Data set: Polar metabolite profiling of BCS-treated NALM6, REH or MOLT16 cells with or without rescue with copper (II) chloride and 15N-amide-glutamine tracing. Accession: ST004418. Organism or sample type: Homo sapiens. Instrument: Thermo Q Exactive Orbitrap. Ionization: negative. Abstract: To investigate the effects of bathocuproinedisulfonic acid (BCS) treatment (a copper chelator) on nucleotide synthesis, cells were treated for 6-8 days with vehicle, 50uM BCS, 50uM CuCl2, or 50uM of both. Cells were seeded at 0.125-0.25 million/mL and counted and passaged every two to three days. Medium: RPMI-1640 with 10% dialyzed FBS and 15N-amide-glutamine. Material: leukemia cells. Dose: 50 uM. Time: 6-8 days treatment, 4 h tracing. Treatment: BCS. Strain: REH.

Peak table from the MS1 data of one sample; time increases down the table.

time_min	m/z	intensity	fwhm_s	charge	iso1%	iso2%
9.57	273.093	2.1e5	28	-	-	-
9.57	345.048	2.0e5	4	-	-	-
9.57	481.085	1.9e5	9	-	-	-
9.57	332.065	1.8e5	7	-	-	-
9.57	360.026	1.8e5	23	-	-	-
9.57	233.031	1.8e5	4	-	-	-
9.57	387.039	1.7e5	4	-	-	-
9.60	570.998	2.0e6	3	-	-	-
9.60	138.988	1.1e6	12	-	-	-
9.60	229.987	8.1e5	3	-	-	-
9.60	396.972	7.9e5	6	-	-	-
9.60	319.079	7.8e5	36	-	-	-
9.60	350.976	7.5e5	4	-	-	-
9.60	333.068	6.9e5	25	-	-	-
9.60	358.092	4.8e5	12	-	-	-
9.60	390.050	4.3e5	26	-	-	-
9.60	98.025	4.0e5	107	-	-	-
9.60	293.052	4.0e5	11	-	-	-
9.60	185.988	3.9e5	23	-	-	-
9.60	276.073	3.9e5	13	-	-	-
9.60	338.074	3.7e5	38	-	-	-
9.60	109.042	3.4e5	35	-	-	-
9.60	106.997	2.7e5	6	-	-	-
9.60	259.047	2.5e5	6	-	-	-
9.60	427.073	2.4e5	4	-	-	-
9.60	373.058	2.3e5	12	-	-	-
9.60	273.074	2.3e5	36	-	-	-
9.60	333.047	2.2e5	4	-	-	-
9.60	407.064	2.2e5	12	-	-	-
9.60	409.063	2.0e5	6	-	-	-
9.60	690.172	1.8e5	13	-	-	-
9.60	321.084	1.8e5	31	-	-	-
9.60	407.045	1.7e5	15	-	-	-
9.62	534.125	2.1e6	10	1	17	13
9.62	102.057	1.8e6	12	-	-	-
9.62	175.041	1.0e6	6	-	-	-
9.62	161.011	8.3e5	25	-	-	-
9.62	390.082	7.3e5	11	-	-	-
9.62	317.033	7.0e5	13	-	-	-
9.62	208.047	5.9e5	12	-	-	-
9.62	133.016	4.3e5	17	-	-	-
9.62	327.034	4.0e5	15	-	-	-
9.62	287.042	3.5e5	10	-	-	-
9.62	322.079	2.5e5	16	-	-	-
9.62	333.078	2.3e5	21	-	-	-
9.62	355.053	2.2e5	4	-	-	-
9.62	507.081	2.1e5	19	-	-	-
9.62	251.042	2.1e5	17	-	-	-
9.62	316.068	1.8e5	4	-	-	-
9.62	383.067	1.7e5	4	-	-	-
9.62	338.093	1.7e5	6	-	-	-
9.62	460.079	1.6e5	26	-	-	-
9.64	344.061	1.0e6	10	-	-	-
9.64	152.061	1.9e6	10	-	-	-
9.64	573.032	1.4e6	17	-	-	-
9.64	74.025	9.2e5	19	-	-	-
9.64	339.058	8.9e5	28	1	20	-
9.64	104.036	7.4e5	13	-	-	-
9.64	130.016	5.4e5	33	-	-	-
9.64	408.060	5.1e5	14	-	-	-
9.64	265.021	4.9e5	9	-	-	-
9.64	160.027	4.4e5	15	-	-	-
9.64	95.980	3.8e5	36	-	-	-
9.64	153.032	2.8e5	9	-	-	-
9.64	360.095	2.5e5	4	-	-	-
9.64	322.051	2.2e5	22	-	-	-
9.64	453.016	2.0e5	6	-	-	-
9.64	242.068	1.9e5	4	-	-	-
9.64	306.009	1.9e5	4	-	-	-
9.64	279.062	1.8e5	12	-	-	-
9.64	362.110	1.8e5	16	-	-	-
9.64	319.031	1.7e5	4	-	-	-
9.64	311.015	1.7e5	13	-	-	-
9.64	311.063	1.7e5	4	-	-	-
9.64	316.037	1.7e5	13	-	-	-
9.66	550.120	4.8e5	13	-	-	-
9.67	168.029	1.4e6	12	-	-	-
9.67	147.045	9.5e5	13	-	-	-
9.67	329.113	4.3e5	10	-	-	-
9.67	168.045	4.1e5	12	-	-	-
9.67	262.018	4.0e5	12	-	-	-
9.67	315.082	3.9e5	5	-	-	-
9.67	165.021	3.6e5	22	-	-	-
9.67	505.145	3.4e5	7	-	-	-
9.67	200.026	2.6e5	6	-	-	-
9.67	245.063	2.1e5	6	-	-	-
9.67	236.999	1.6e5	4	-	-	-
9.69	353.054	1.8e5	10	-	-	-
9.69	169.993	1.8e6	19	-	-	-
9.69	570.998	1.7e6	3	-	-	-
9.69	335.044	1.3e6	3	-	-	-
9.69	409.100	8.2e5	28	-	-	-
9.69	350.976	6.3e5	4	-	-	-
9.69	308.982	5.5e5	8	-	-	-
9.69	88.004	5.1e5	332	-	-	-
9.69	353.009	5.0e5	10	1	18	-
9.69	319.049	4.2e5	7	-	-	-
9.69	110.993	3.9e5	13	-	-	-
9.69	275.014	3.8e5	3	-	-	-
9.69	574.035	3.6e5	15	-	-	-
9.69	362.994	3.3e5	3	-	-	-
9.69	334.047	3.1e5	6	-	-	-
9.69	394.987	2.6e5	38	-	-	-
9.69	346.046	2.5e5	9	-	-	-
9.69	428.095	2.1e5	12	-	-	-
9.69	362.043	2.0e5	6	-	-	-
9.69	332.063	1.7e5	9	-	-	-
9.69	333.028	1.7e5	9	-	-	-
9.69	427.941	1.7e5	4	-	-	-
9.71	589.027	4.2e5	16	-	-	-
9.72	396.999	2.6e6	15	1	18	6
9.72	96.970	2.6e6	19	-	-	-
9.72	169.016	4.2e5	16	-	-	-
9.72	337.042	4.0e5	22	-	-	-
9.72	405.068	3.5e5	22	-	-	-
9.72	122.987	2.7e5	12	-	-	-
9.72	118.016	2.2e5	10	-	-	-
9.72	143.109	2.2e5	7	-	-	-
9.72	122.027	2.1e5	6	-	-	-
9.72	193.009	2.0e5	7	-	-	-
9.72	580.066	1.8e5	10	-	-	-
9.74	323.063	2.2e6	22	1	13	-
9.74	244.060	1.8e6	16	-	-	-
9.74	175.088	8.8e5	12	-	-	-
9.74	134.049	4.8e5	15	-	-	-
9.74	78.959	3.9e5	12	-	-	-
9.74	206.032	3.5e5	23	-	-	-
9.74	91.022	3.3e5	47	-	-	-
9.74	219.176	3.0e5	16	-	-	-
9.74	175.002	2.4e5	10	-	-	-
9.74	248.042	1.9e5	13	-	-	-
9.74	340.963	1.9e5	13	-	-	-
9.77	185.970	4.1e5	17	-	-	-
9.77	172.027	3.1e5	16	-	-	-
9.78	409.009	2.2e5	19	-	-	-
9.79	261.073	2.2e6	13	1	10	-
9.79	535.028	4.8e5	23	-	-	-
9.79	128.001	3.9e5	10	-	-	-
9.79	121.031	3.2e5	19	-	-	-
9.79	343.092	2.4e5	12	-	-	-
9.79	163.053	2.3e5	20	-	-	-
9.79	166.056	1.9e5	35	-	-	-
9.81	132.032	9.9e5	12	-	-	-
9.81	361.023	5.5e5	27	-	-	-
9.81	278.999	4.9e5	21	-	-	-
9.81	686.122	4.6e5	10	1	36	-
9.81	150.045	3.9e5	16	-	-	-
9.81	131.037	3.1e5	22	-	-	-
9.81	229.960	2.4e5	25	-	-	-
9.81	225.053	2.2e5	20	-	-	-
9.81	350.074	2.1e5	17	-	-	-
9.81	81.046	1.7e5	10	-	-	-
9.84	137.042	1.8e6	12	-	-	-
9.84	339.960	1.2e6	17	-	-	-
9.84	118.053	6.1e5	12	-	-	-
9.84	374.085	4.7e5	22	1	11	-
9.84	130.053	3.1e5	13	-	-	-
9.84	153.069	2.6e5	15	-	-	-
9.84	116.985	2.2e5	10	-	-	-
9.84	162.042	2.0e5	23	-	-	-
9.86	320.063	1.9e6	48	-	-	-
9.86	89.025	1.5e6	25	-	-	-
9.86	78.959	1.2e6	6	-	-	-
9.86	327.048	1.1e6	16	1	14	7
9.86	525.038	8.3e5	14	1	27	6
9.86	569.013	6.4e5	12	-	-	-
9.86	80.965	6.3e5	52	-	-	-
9.86	181.063	4.6e5	16	-	-	-
9.86	114.021	4.4e5	23	-	-	-
9.86	261.062	4.4e5	26	-	-	-
9.86	123.058	4.0e5	19	-	-	-
9.86	260.072	3.3e5	7	-	-	-
9.86	211.074	2.7e5	13	-	-	-
9.86	172.959	2.6e5	6	-	-	-
9.86	151.995	1.8e5	22	-	-	-
9.86	355.025	1.8e5	13	-	-	-
9.88	558.066	3.5e5	13	-	-	-
9.89	197.979	5.1e5	13	-	-	-
9.89	396.971	4.3e5	13	-	-	-
9.89	126.021	3.7e5	41	-	-	-
9.89	437.084	3.5e5	14	-	-	-
9.89	108.005	2.8e5	20	-	-	-
9.89	98.967	2.6e5	36	-	-	-
9.89	175.039	2.6e5	7	-	-	-
9.89	205.530	2.6e5	9	-	-	-
9.89	433.085	2.3e5	18	-	-	-
9.89	354.073	1.9e5	9	-	-	-
9.89	125.767	1.7e5	12	-	-	-
9.91	307.066	2.2e6	12	1	11	-
9.91	257.982	1.6e6	6	1	13	-
9.91	566.980	1.1e6	6	1	21	-
9.91	570.998	4.0e5	7	-	-	-
9.91	365.003	1.8e5	13	-	-	-
9.91	124.000	1.9e6	20	1	9	-
9.91	112.990	7.7e5	20	-	-	-
9.91	259.058	6.7e5	11	-	-	-
9.91	678.074	5.4e5	8	-	-	-
9.91	151.053	4.5e5	26	-	-	-
9.91	197.058	4.1e5	15	-	-	-
9.91	697.053	3.7e5	11	1	31	-
9.91	226.084	3.5e5	13	-	-	-
9.91	154.998	3.3e5	10	-	-	-
9.91	197.978	3.1e5	10	-	-	-
9.91	179.048	2.9e5	20	-	-	-
9.91	102.020	2.6e5	29	-	-	-
9.91	136.035	2.2e5	15	-	-	-
9.91	570.016	2.2e5	9	-	-	-
9.91	369.021	2.1e5	10	-	-	-
9.93	436.082	1.5e6	15	-	-	-
9.93	334.126	2.8e5	12	-	-	-
9.93	248.985	2.6e5	12	-	-	-
9.94	78.959	1.9e6	4	-	-	-
9.94	335.063	6.2e5	19	-	-	-
9.94	144.032	3.9e5	25	-	-	-
9.94	286.051	3.2e5	9	-	-	-
9.94	160.009	2.2e5	7	-	-	-
9.94	156.014	2.1e5	19	-	-	-
9.94	386.980	1.7e5	10	-	-	-
9.94	99.020	1.7e5	9	-	-	-
9.94	183.014	1.6e5	10	-	-	-
9.95	499.062	5.7e5	9	1	18	-
9.95	515.035	2.0e5	6	-	-	-
9.96	432.081	1.7e6	19	-	-	-
9.96	291.084	1.2e6	17	1	17	-
9.96	336.071	5.7e5	10	-	-	-
9.96	193.063	4.6e5	15	-	-	-
9.96	229.013	4.6e5	13	-	-	-
9.96	336.106	4.3e5	16	-	-	-
9.96	647.082	3.7e5	12	1	23	-
9.96	152.997	3.6e5	20	-	-	-
9.96	371.020	3.6e5	12	-	-	-
9.96	142.053	2.9e5	13	-	-	-
9.96	121.042	2.5e5	22	-	-	-
9.96	172.063	2.4e5	26	-	-	-
9.96	463.098	1.9e5	9	-	-	-
9.96	276.045	1.9e5	20	-	-	-
9.96	156.997	1.8e5	16	-	-	-
9.96	116.037	1.7e5	6	-	-	-
9.96	362.053	1.7e5	13	-	-	-
9.98	247.094	5.5e5	16	-	-	-
9.98	433.072	3.0e5	13	-	-	-
9.98	546.100	1.6e5	10	-	-	-
9.98	192.989	4.9e5	13	-	-	-
9.98	251.526	4.7e5	15	-	-	-
9.98	72.993	4.6e5	16	-	-	-
9.98	979.130	4.4e5	13	-	-	-
9.98	124.042	4.4e5	16	-	-	-
9.98	196.063	3.3e5	12	-	-	-
9.98	341.046	2.9e5	14	-	-	-
9.98	414.070	2.8e5	22	-	-	-
9.98	263.041	2.7e5	31	-	-	-
9.98	86.025	2.5e5	36	-	-	-
9.98	232.083	2.4e5	6	-	-	-
9.98	603.092	1.9e5	12	-	-	-
9.98	318.047	1.9e5	23	-	-	-
10.00	257.982	2.0e6	3	1	11	20
10.00	385.016	3.6e5	13	-	-	-
10.00	570.999	3.1e5	4	-	-	-
10.01	275.042	1.3e6	19	-	-	-
10.01	319.031	9.0e5	13	-	-	-
10.01	446.034	2.4e5	13	-	-	-
10.01	492.078	2.2e5	11	-	-	-
10.01	119.000	2.1e5	10	-	-	-
10.01	487.101	2.1e5	10	1	41	-
10.01	406.044	1.6e5	19	-	-	-
10.03	413.067	1.0e6	24	-	-	-
10.03	154.053	3.9e5	19	-	-	-
10.03	313.045	3.6e5	14	-	-	-
10.03	458.041	2.0e5	16	-	-	-
10.06	71.014	9.1e5	15	-	-	-
10.06	189.053	9.0e5	33	-	-	-
10.06	274.058	8.9e5	20	-	-	-
10.06	339.049	5.8e5	10	1	8	-
10.06	248.078	4.1e5	13	-	-	-
10.06	199.026	4.0e5	19	-	-	-
10.06	136.042	3.1e5	32	-	-	-
10.06	267.073	3.0e5	15	-	-	-
10.06	486.056	2.9e5	10	-	-	-
10.06	289.021	2.9e5	16	-	-	-
10.06	232.047	2.3e5	9	-	-	-
10.06	143.109	2.3e5	26	-	-	-
10.06	168.014	2.1e5	17	-	-	-
10.06	199.172	1.9e5	9	-	-	-
10.08	160.042	5.7e5	25	-	-	-
10.08	186.040	2.2e5	13	-	-	-
10.08	221.031	1.8e5	6	-	-	-
10.08	152.037	1.6e5	10	-	-	-
10.10	257.021	3.1e5	11	-	-	-
10.10	428.017	9.4e5	15	-	-	-
10.10	529.086	2.4e5	14	-	-	-
10.10	116.037	1.8e5	10	-	-	-
10.10	175.088	1.7e5	10	-	-	-
10.10	346.057	1.7e5	15	-	-	-
10.13	382.081	8.1e5	12	1	15	-
10.13	296.044	4.0e5	11	-	-	-
10.13	381.084	2.7e5	10	-	-	-
10.13	359.063	2.5e5	22	-	-	-
10.15	457.057	6.9e5	23	1	18	-
10.15	427.025	2.6e5	23	-	-	-
10.15	318.095	7.1e5	12	1	13	-
10.15	364.070	4.8e5	17	-	-	-
10.15	524.080	4.0e5	10	-	-	-
10.15	506.069	3.3e5	9	1	32	-
10.15	229.036	2.7e5	8	-	-	-
10.15	294.050	2.6e5	12	-	-	-
10.17	339.058	6.0e5	20	-	-	-
10.17	481.040	2.7e5	14	-	-	-
10.18	96.970	1.0e6	7	-	-	-
10.18	218.032	9.8e5	42	-	-	-
10.18	279.940	9.1e5	16	-	-	-
10.18	128.001	5.1e5	38	-	-	-
10.18	303.033	4.9e5	12	1	22	-
10.18	510.122	1.8e5	12	-	-	-
10.20	606.076	1.1e6	13	-	-	-
10.20	278.948	7.5e5	17	1	21	-
10.20	217.036	4.3e5	42	-	-	-
10.20	129.059	2.2e5	10	-	-	-
10.20	398.058	2.0e5	11	-	-	-
10.20	230.068	2.0e5	6	-	-	-
10.20	311.063	1.7e5	13	-	-	-
10.20	528.133	1.6e5	16	-	-	-
10.22	345.024	2.1e5	10	-	-	-
10.23	83.014	2.6e6	10	-	-	-
10.23	89.025	2.5e6	12	-	-	-
10.23	608.071	2.2e6	13	1	22	-
10.23	71.014	2.0e6	10	-	-	-
10.23	166.045	8.4e5	20	1	21	-
10.23	191.010	7.4e5	7	-	-	-
10.23	381.543	3.3e5	3	-	-	-
10.23	186.954	2.8e5	17	-	-	-
10.23	290.991	2.3e5	4	-	-	-
10.23	447.090	2.3e5	27	-	-	-
10.25	365.054	7.8e5	16	-	-	-
10.25	208.047	5.4e5	20	-	-	-
10.25	100.012	5.3e5	19	-	-	-
10.25	303.531	4.7e5	3	-	-	-
10.25	396.971	3.6e5	17	-	-	-
10.25	129.016	3.4e5	13	-	-	-
10.25	209.042	3.2e5	15	-	-	-
10.25	412.052	2.6e5	16	-	-	-
10.25	118.025	2.4e5	19	-	-	-
10.25	336.057	2.3e5	4	-	-	-
10.25	342.077	1.9e5	18	-	-	-
10.25	302.534	1.8e5	15	-	-	-
10.25	263.018	1.8e5	15	-	-	-
10.27	379.029	2.0e6	11	1	11	-
10.27	168.992	1.1e6	12	-	-	-
10.27	96.970	1.1e6	7	-	-	-
10.27	112.014	9.8e5	20	-	-	-
10.27	147.025	9.0e5	12	-	-	-
10.27	129.016	5.8e5	12	-	-	-
10.27	617.032	4.9e5	13	1	27	-
10.27	502.982	4.6e5	16	-	-	-
10.27	146.984	3.7e5	19	-	-	-
10.27	157.016	2.2e5	12	-	-	-
10.27	299.039	2.2e5	14	-	-	-
10.30	443.015	1.6e6	16	1	15	-
10.30	465.089	2.8e5	26	-	-	-
10.30	442.055	2.7e5	13	-	-	-
10.30	86.001	2.6e5	20	-	-	-
10.30	539.003	2.3e5	15	-	-	-
10.30	152.037	1.9e5	19	-	-	-
10.30	341.975	1.8e5	16	-	-	-
10.30	457.025	1.7e5	10	-	-	-
10.32	425.004	1.5e6	17	1	20	-
10.32	520.992	4.7e5	16	1	33	-
10.32	635.042	3.4e5	13	1	28	-
10.32	505.033	2.3e5	14	-	-	-
10.32	423.040	1.5e6	15	-	-	-
10.32	131.000	1.3e6	22	-	-	-
10.32	149.035	1.2e6	20	-	-	-
10.32	341.073	1.1e6	22	-	-	-
10.32	73.030	5.3e5	25	-	-	-
10.32	599.021	4.3e5	13	1	32	-
10.32	251.018	3.8e5	10	-	-	-
10.32	375.069	3.4e5	13	-	-	-
10.32	487.022	2.8e5	15	-	-	-
10.32	216.021	2.8e5	13	-	-	-
10.32	449.106	2.6e5	16	-	-	-
10.32	343.017	2.2e5	4	-	-	-
10.32	294.994	2.0e5	29	-	-	-
10.32	243.027	1.8e5	16	-	-	-
10.34	441.051	1.3e6	15	-	-	-
10.34	405.030	8.4e5	15	-	-	-
10.34	601.071	7.1e5	5	-	-	-
10.34	343.029	5.9e5	16	-	-	-
10.34	363.069	5.3e5	12	-	-	-
10.34	512.091	5.2e5	16	1	27	-
10.34	281.029	4.8e5	13	1	20	-
10.34	361.040	4.8e5	17	-	-	-
10.34	381.080	2.9e5	5	-	-	-
10.34	583.061	2.2e5	12	-	-	-
10.34	538.087	2.1e5	10	-	-	-
10.35	530.101	3.3e5	19	-	-	-
10.35	327.048	2.8e5	12	-	-	-
10.35	755.076	2.7e5	15	-	-	-
10.35	114.021	2.5e5	41	-	-	-
10.35	422.077	2.0e5	10	-	-	-
10.35	303.084	1.7e5	12	-	-	-
10.35	228.052	1.6e5	4	-	-	-
